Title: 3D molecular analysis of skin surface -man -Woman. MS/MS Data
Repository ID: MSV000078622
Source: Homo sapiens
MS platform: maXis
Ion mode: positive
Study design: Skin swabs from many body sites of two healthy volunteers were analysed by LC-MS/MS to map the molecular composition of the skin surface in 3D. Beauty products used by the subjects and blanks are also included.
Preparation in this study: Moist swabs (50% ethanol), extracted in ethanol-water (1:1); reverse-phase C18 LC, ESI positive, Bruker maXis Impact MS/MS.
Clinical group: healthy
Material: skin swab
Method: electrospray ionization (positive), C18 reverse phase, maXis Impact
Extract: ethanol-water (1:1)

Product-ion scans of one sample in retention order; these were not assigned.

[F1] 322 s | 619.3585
# dominant (> 70 %)
617.355; 619.362; 319.195; 237.138; 581.367; 291.095; 415.212; 380.220
# major (30–70 %)
304.284; 370.227; 464.265; 179.070; 581.327; 366.126; 485.742; 616.345; 616.414; 395.332

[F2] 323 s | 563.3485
# dominant (> 70 %)
561.346
# major (30–70 %)
525.293; 157.095; 153.089; 272.132; 220.941; 369.193; 245.133; 437.317; 227.122; 395.229; 539.626; 255.219; 337.085; 354.339; 91.899; 303.125; 374.220

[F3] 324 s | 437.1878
# dominant (> 70 %)
435.268; 437.188
# major (30–70 %)
390.180; 433.066; 295.071; 420.203
# minor (10–30 %)
172.955; 301.298; 351.214; 204.121; 207.066; 412.681; 423.174; 375.214; 219.028; 295.122; 429.202; 363.134

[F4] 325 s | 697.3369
# dominant (> 70 %)
695.384; 697.338
# major (30–70 %)
694.462; 79.951; 139.071; 509.235; 579.310; 681.396; 351.225; 391.207; 431.283; 213.116; 281.140; 471.179; 608.704; 235.089; 413.680; 294.275

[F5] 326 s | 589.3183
# dominant (> 70 %)
401.220; 227.127
# major (30–70 %)
553.295; 415.229; 228.138; 571.302; 398.223; 383.209; 397.221
# minor (10–30 %)
92.082; 554.308; 181.122; 402.284; 446.178; 365.145; 550.294; 125.093; 153.087

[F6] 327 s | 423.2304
# dominant (> 70 %)
421.257
# major (30–70 %)
307.204; 151.113; 183.144; 327.219; 379.211; 412.188; 361.165; 309.216; 155.108; 344.119; 390.114; 414.215; 133.031; 348.192; 239.135; 279.278; 156.079

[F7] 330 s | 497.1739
# dominant (> 70 %)
497.181
# major (30–70 %)
495.250; 197.139
# minor (10–30 %)
171.078; 495.277; 268.266; 151.111; 254.143; 365.159; 353.198; 427.279; 99.049; 251.172; 384.134; 362.899; 467.218; 86.009; 139.109

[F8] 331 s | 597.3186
# dominant (> 70 %)
597.324
# minor (10–30 %)
595.343
# trace (≤ 10 %)
348.174; 114.993; 565.294; 207.007; 250.113; 438.205; 113.061; 329.173; 386.271; 91.058; 189.101; 173.138; 311.907; 339.076; 367.193; 245.134

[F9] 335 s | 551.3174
# dominant (> 70 %)
549.370; 549.312
# major (30–70 %)
549.256; 241.146; 401.203; 537.747
# minor (10–30 %)
136.107; 227.129; 483.250; 247.138; 317.159; 165.131; 482.712; 528.483; 333.183; 539.327; 177.089; 208.128

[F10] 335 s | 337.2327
# dominant (> 70 %)
335.220
# major (30–70 %)
332.225; 123.078; 335.160; 242.988; 227.189; 121.097; 214.204; 219.135; 273.211; 297.040; 131.001; 274.153; 331.112; 204.156; 153.094; 326.162; 335.253

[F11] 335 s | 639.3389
# dominant (> 70 %)
437.188; 637.361
# major (30–70 %)
639.334; 612.335; 342.725; 453.218; 228.270; 226.137; 228.156; 301.099; 383.209; 615.096; 198.118; 619.356; 511.261; 429.314; 568.279; 636.378

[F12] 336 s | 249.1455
# dominant (> 70 %)
249.144
# major (30–70 %)
153.126; 135.055
# minor (10–30 %)
193.124; 154.962; 247.066; 156.027; 232.069; 231.187; 247.123; 214.160; 227.973
# trace (≤ 10 %)
246.241

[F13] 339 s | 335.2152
# dominant (> 70 %)
293.105; 223.139; 166.060; 205.046; 333.161; 131.060; 180.880; 172.897; 211.139; 195.031
# major (30–70 %)
311.203; 220.140; 333.199; 209.053; 211.104; 263.091; 299.239; 303.004

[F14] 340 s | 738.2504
# dominant (> 70 %)
718.815; 119.086; 107.087; 547.370; 425.741; 714.366; 723.430; 531.189; 397.218; 135.089; 399.156; 106.949; 647.370; 267.119; 397.111; 344.318; 366.293; 603.368

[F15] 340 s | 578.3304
# dominant (> 70 %)
576.329; 575.328; 227.123; 263.143
# major (30–70 %)
262.120; 491.293; 366.152; 205.127; 291.159; 469.229; 477.226; 562.363; 335.151; 509.318; 171.036; 181.103; 408.865; 476.170

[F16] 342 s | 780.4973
# dominant (> 70 %)
437.191
# minor (10–30 %)
438.192; 629.622; 686.366; 777.936; 219.108; 365.154; 225.015; 233.079; 637.914; 187.190; 481.229; 444.803; 760.495; 240.904; 505.211; 259.109; 365.238

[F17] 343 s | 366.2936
# dominant (> 70 %)
366.293
# major (30–70 %)
209.067
# minor (10–30 %)
262.139; 318.151; 231.159; 242.089; 294.107; 234.238; 143.106; 209.041; 184.788; 267.187; 307.210; 231.047; 361.085; 232.077; 321.230; 364.151

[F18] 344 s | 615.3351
# dominant (> 70 %)
613.356; 597.320
# major (30–70 %)
249.125; 442.265; 365.124; 613.663; 322.104; 272.303; 507.814; 613.277; 331.194; 382.142; 447.212; 551.110; 199.175; 573.318; 301.149; 478.295

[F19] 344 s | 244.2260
# dominant (> 70 %)
135.055
# major (30–70 %)
225.198; 237.110; 88.063; 242.278; 210.806; 185.934; 227.198; 116.971; 203.105; 242.123
# minor (10–30 %)
212.152

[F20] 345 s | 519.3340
# dominant (> 70 %)
517.324
# major (30–70 %)
263.243; 517.276; 393.229; 407.249; 421.252; 204.090; 121.103; 187.823; 261.103; 361.259; 235.132; 371.258; 127.080; 104.101; 224.908; 443.822; 417.250

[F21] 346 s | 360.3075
# dominant (> 70 %)
360.311
# minor (10–30 %)
255.236; 343.247; 132.100; 355.186; 254.907; 219.178; 115.089; 137.095; 285.878; 321.087; 344.333; 95.088; 249.138; 155.137; 256.237; 321.159; 324.269

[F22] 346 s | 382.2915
# dominant (> 70 %)
382.293
# major (30–70 %)
272.297; 343.952
# minor (10–30 %)
367.249; 375.688; 178.998; 293.122; 318.219; 342.098; 190.079; 359.940; 172.984; 345.871; 266.073; 345.242; 336.672; 343.126; 132.101

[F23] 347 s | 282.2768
# dominant (> 70 %)
282.276
# minor (10–30 %)
252.269; 107.087; 248.861; 135.079; 253.273; 273.302; 209.150; 254.275; 211.978; 247.241; 265.253; 264.260; 265.073; 274.089; 167.105
# trace (≤ 10 %)
157.104; 254.218

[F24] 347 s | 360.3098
# dominant (> 70 %)
360.310
# minor (10–30 %)
192.038; 278.180
# trace (≤ 10 %)
303.679; 132.100; 256.250; 261.112; 256.221; 231.129; 251.086; 255.233; 358.159; 163.080; 143.106; 204.932; 186.812; 237.067; 241.244

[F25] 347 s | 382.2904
# dominant (> 70 %)
382.289; 343.129
# major (30–70 %)
366.296; 263.165; 249.908; 333.902; 238.141; 248.133
# minor (10–30 %)
310.112; 294.910; 341.675; 316.899; 172.170; 315.166
# trace (≤ 10 %)
366.387; 347.297

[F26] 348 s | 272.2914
# dominant (> 70 %)
272.294
# minor (10–30 %)
206.199; 270.316; 270.238; 151.980

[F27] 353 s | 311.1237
# dominant (> 70 %)
311.125
# major (30–70 %)
142.938
# minor (10–30 %)
293.212
# trace (≤ 10 %)
270.880; 273.185; 191.105; 209.151; 275.238; 144.934; 290.908; 95.090; 123.080; 309.117; 233.152; 277.213; 87.081; 295.221; 97.099

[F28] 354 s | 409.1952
# dominant (> 70 %)
343.134
# major (30–70 %)
112.989; 265.175; 366.297; 171.112; 218.210; 368.200; 377.226; 325.152; 242.762; 407.229; 407.277; 389.198; 287.125; 391.211; 344.134
# minor (10–30 %)
367.212; 258.041

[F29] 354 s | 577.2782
# dominant (> 70 %)
311.124; 337.104
# major (30–70 %)
267.159
# minor (10–30 %)
333.205; 227.123; 575.383; 341.190; 541.278; 547.217; 124.975; 531.323; 261.110; 312.127; 335.187; 343.219; 517.293; 453.281; 534.295

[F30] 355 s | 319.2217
# dominant (> 70 %)
319.224
# major (30–70 %)
317.328; 299.177
# minor (10–30 %)
205.086; 91.065; 199.038; 316.330; 182.783; 224.091; 147.123; 218.110; 245.189; 149.053; 242.864; 317.205; 301.209; 316.107; 206.772

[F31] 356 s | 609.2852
# dominant (> 70 %)
337.106
# major (30–70 %)
606.395; 172.030
# minor (10–30 %)
338.107; 451.330; 337.162; 445.278; 595.363; 142.940; 325.152; 339.310; 343.144; 453.213; 361.191; 301.140; 606.271; 309.206; 322.148

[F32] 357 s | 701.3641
# dominant (> 70 %)
539.305; 224.133; 310.207; 555.273; 191.105; 309.038; 359.246; 149.102; 407.184; 201.178; 161.129; 439.284; 211.113; 167.108; 217.136; 290.701; 343.112
# major (30–70 %)
171.096

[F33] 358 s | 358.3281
# dominant (> 70 %)
322.303
# major (30–70 %)
159.092; 149.058; 324.313; 295.194; 105.031
# minor (10–30 %)
222.171; 225.109; 299.202; 306.817; 341.242; 340.326; 215.161; 160.950; 289.132; 313.205; 358.326; 338.263

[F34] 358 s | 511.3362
# dominant (> 70 %)
511.343
# minor (10–30 %)
166.096; 508.798; 240.985; 208.125; 421.118; 236.165; 509.301; 396.100; 441.256; 435.169; 443.271; 466.298; 187.106; 362.168; 366.286; 194.057; 220.176

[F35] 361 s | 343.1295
# dominant (> 70 %)
343.131; 163.075
# major (30–70 %)
281.157; 184.142; 305.239
# minor (10–30 %)
317.180; 267.201; 224.136; 341.278; 299.167; 326.307; 197.024; 246.157; 277.183; 300.168; 330.387; 191.774; 202.164

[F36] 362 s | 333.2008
# dominant (> 70 %)
333.203; 295.190
# major (30–70 %)
271.122; 237.110; 149.058; 179.105; 288.215; 105.035; 320.660; 123.040; 330.402; 267.116; 331.292; 150.061
# minor (10–30 %)
225.879; 220.158

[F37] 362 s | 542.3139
# dominant (> 70 %)
281.166; 149.094; 411.081; 143.107; 539.272; 325.087; 478.287; 216.031; 540.306; 263.175; 525.361; 104.105; 526.694
# major (30–70 %)
339.226; 463.362; 202.082; 446.232; 483.306

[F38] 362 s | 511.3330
# dominant (> 70 %)
511.337
# major (30–70 %)
325.141; 338.284; 424.247; 116.060; 486.286; 108.047; 351.199; 223.082; 263.007; 382.217; 300.349; 429.115; 458.708; 373.131; 445.299; 249.147; 433.260

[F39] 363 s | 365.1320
# dominant (> 70 %)
365.135
# minor (10–30 %)
363.240; 144.087; 355.839; 317.212; 284.282; 147.983; 322.240; 348.214; 363.162; 194.212; 321.226; 223.088; 343.185; 207.103; 281.116; 342.201; 363.194

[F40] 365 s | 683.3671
# dominant (> 70 %)
680.399
# major (30–70 %)
366.140; 680.892; 683.375
# minor (10–30 %)
365.135; 681.348; 681.401; 133.100; 161.091; 272.192; 438.321; 183.066; 411.251; 261.110; 460.308; 665.410; 99.045; 524.271

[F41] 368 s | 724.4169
# dominant (> 70 %)
724.420
# major (30–70 %)
417.856; 721.423; 690.738
# minor (10–30 %)
135.080; 721.907; 517.344; 171.101; 385.227; 481.243; 686.387; 199.113; 223.100; 393.197; 412.252; 562.674; 658.891; 722.295

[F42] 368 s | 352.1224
# dominant (> 70 %)
352.119
# major (30–70 %)
330.174; 201.124; 314.107; 313.134; 213.034; 313.188; 181.046; 313.282
# minor (10–30 %)
143.891; 179.185; 332.300; 183.096; 210.139; 214.994; 322.197; 171.099; 298.169

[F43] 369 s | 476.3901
# dominant (> 70 %)
476.395; 283.267
# major (30–70 %)
405.156; 428.295; 336.175; 451.232; 331.224; 429.194; 225.040; 284.275; 365.817; 387.147; 392.151; 468.229; 369.144; 278.005; 428.167; 160.183

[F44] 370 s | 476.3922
# dominant (> 70 %)
476.389; 369.140
# major (30–70 %)
410.172; 371.131; 393.165; 370.139; 433.223; 392.147; 138.043; 429.187; 406.166; 222.971; 446.188; 258.999; 351.130; 405.163; 352.134; 333.946

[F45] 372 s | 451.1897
# dominant (> 70 %)
387.147; 405.160; 428.169
# major (30–70 %)
369.140; 406.150; 429.174; 240.991; 350.685; 393.166; 323.186; 423.188; 424.169; 352.125; 118.080; 333.197; 428.274; 245.981; 411.133

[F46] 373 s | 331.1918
# dominant (> 70 %)
331.193; 313.181
# major (30–70 %)
103.112; 107.052; 314.194; 132.103; 315.180; 271.233; 311.323; 329.082; 253.216; 289.153; 245.111; 150.060; 221.077
# minor (10–30 %)
237.214; 313.018; 163.111

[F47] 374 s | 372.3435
# dominant (> 70 %)
372.344
# major (30–70 %)
251.244; 307.262; 165.097; 282.282; 306.325; 314.301; 363.202; 307.078; 336.339; 254.218; 133.111; 270.271; 326.312; 336.244; 253.215; 90.091; 272.060

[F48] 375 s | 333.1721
# dominant (> 70 %)
253.217
# minor (10–30 %)
124.009; 331.216; 254.215; 149.061; 313.180; 331.144; 295.191; 149.087; 188.112; 130.091; 331.191; 303.215; 250.901; 179.185; 322.094

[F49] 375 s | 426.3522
# dominant (> 70 %)
426.356
# major (30–70 %)
357.146; 308.258; 369.136; 423.146
# minor (10–30 %)
109.098; 125.096; 146.079; 292.172; 358.149; 234.211; 98.989; 375.801; 308.295; 387.379; 227.972; 406.281; 294.251

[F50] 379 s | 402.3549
# dominant (> 70 %)
402.359; 283.264
# minor (10–30 %)
284.262; 254.158; 95.088; 151.160; 270.235; 363.400; 282.781; 146.055; 400.179
# trace (≤ 10 %)
233.222; 327.226; 385.305; 239.239; 240.244; 334.903; 207.144

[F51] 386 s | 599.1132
# dominant (> 70 %)
599.117
# minor (10–30 %)
578.138; 149.025; 226.964; 399.168; 321.262; 121.101; 579.147
# trace (≤ 10 %)
596.403; 215.178; 577.128; 308.192; 350.249; 219.131; 133.978; 546.374; 531.272; 137.130

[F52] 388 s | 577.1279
# dominant (> 70 %)
577.132
# major (30–70 %)
341.068; 149.021; 365.132
# minor (10–30 %)
475.020; 173.005; 269.058; 293.190; 194.057; 366.154; 509.170; 391.219; 573.586; 344.363; 193.045; 501.323; 557.978; 233.079

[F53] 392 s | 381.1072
# dominant (> 70 %)
381.107
# minor (10–30 %)
221.193; 366.140; 224.953; 287.881; 283.303; 343.226; 379.134; 209.154; 379.238; 284.202; 163.083; 379.188; 365.139

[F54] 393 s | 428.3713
# dominant (> 70 %)
428.375
# minor (10–30 %)
309.276
# trace (≤ 10 %)
310.286; 227.195; 385.204; 95.084; 99.043; 111.078; 361.267; 412.225; 315.796; 108.949; 356.111; 250.205; 294.918; 302.907; 411.316; 96.090

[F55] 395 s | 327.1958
# dominant (> 70 %)
327.197
# major (30–70 %)
201.243; 91.056; 161.009; 185.027; 240.152; 177.132; 309.185; 153.028; 223.119; 135.119
# minor (10–30 %)
199.033; 303.154; 246.791; 297.041; 213.064; 186.141; 293.303

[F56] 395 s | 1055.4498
# dominant (> 70 %)
365.141
# major (30–70 %)
713.306; 366.144; 714.316; 371.166; 715.321
# minor (10–30 %)
923.306; 247.060; 255.131; 275.106; 319.233; 745.337; 539.359; 713.453; 293.167; 335.254; 487.240; 419.189

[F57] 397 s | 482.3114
# dominant (> 70 %)
482.314
# major (30–70 %)
283.267
# minor (10–30 %)
284.264
# trace (≤ 10 %)
226.161; 164.119; 194.807; 234.946; 402.272; 243.047; 147.120; 371.159; 443.341; 244.086; 371.224; 402.353; 285.266; 480.297; 279.910

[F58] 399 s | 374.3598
# dominant (> 70 %)
374.361
# major (30–70 %)
356.348
# minor (10–30 %)
372.165; 355.278
# trace (≤ 10 %)
369.144; 372.347; 202.872; 356.194; 372.114; 319.194; 334.143; 337.996; 351.663; 197.911; 309.318; 351.174; 357.348; 209.051

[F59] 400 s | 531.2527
# dominant (> 70 %)
531.255
# minor (10–30 %)
513.347; 529.631
# trace (≤ 10 %)
387.231; 343.242; 245.139; 142.947; 450.353; 252.169; 320.225; 371.240; 123.082; 407.256; 341.289; 225.162; 233.082; 239.091; 412.313

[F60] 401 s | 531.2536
# dominant (> 70 %)
531.259
# trace (≤ 10 %)
513.350; 371.252; 239.087; 275.195; 529.332; 528.514; 251.169; 289.335; 337.823; 529.251; 513.317; 339.254; 515.355; 201.151; 343.249; 365.048; 377.384
